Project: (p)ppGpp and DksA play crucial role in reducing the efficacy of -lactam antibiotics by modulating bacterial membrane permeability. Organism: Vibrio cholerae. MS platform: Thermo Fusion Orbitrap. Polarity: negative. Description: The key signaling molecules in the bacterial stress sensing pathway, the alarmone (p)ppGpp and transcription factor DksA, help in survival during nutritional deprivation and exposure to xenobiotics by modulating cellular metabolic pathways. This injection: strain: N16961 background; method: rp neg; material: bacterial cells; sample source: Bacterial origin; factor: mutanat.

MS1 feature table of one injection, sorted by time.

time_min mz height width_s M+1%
12.73 124.040 3.9e3 16 -
12.73 234.158 3.4e3 21 -
12.76 192.993 2.7e4 55 -
12.76 242.976 1.1e4 43 -
12.76 199.098 4.6e3 21 -
12.76 289.886 4.4e3 23 -
12.76 193.952 4.1e3 27 -
12.79 136.863 1.4e4 59 -
12.79 605.888 6.0e3 46 -
12.79 554.891 5.8e3 43 -
12.79 204.925 5.2e3 46 -
12.79 156.030 2.5e3 23 -
12.82 90.995 1.0e4 27 -
12.82 486.903 6.3e3 50 -
12.82 146.944 3.8e3 41 -
12.82 85.029 2.4e3 21 -
12.85 596.667 5.3e3 34 -
12.85 367.919 3.2e3 12 -
12.85 154.014 2.4e3 18 -
12.88 91.235 8.2e3 11 -
12.88 482.900 3.9e3 34 -
12.88 76.012 3.3e3 9 -
12.88 177.966 3.3e3 12 -
12.88 186.929 3.3e3 18 -
12.91 101.024 3.0e4 51 -
12.91 90.993 1.9e4 27 -
12.91 320.953 6.6e3 28 -
12.91 164.998 6.2e3 37 -
12.94 134.047 3.0e4 51 -
12.94 270.971 1.1e4 53 -
12.94 169.087 3.9e3 30 -
12.94 237.930 3.2e3 28 -
12.97 617.226 3.2e3 43 -
12.97 185.118 2.8e3 14 -
13.00 279.857 4.9e3 9 -
13.03 324.881 3.9e3 37 -
13.03 181.947 2.9e3 20 -
13.06 174.829 6.1e3 50 -
13.06 318.930 4.5e3 48 -
13.06 155.071 4.4e3 38 -
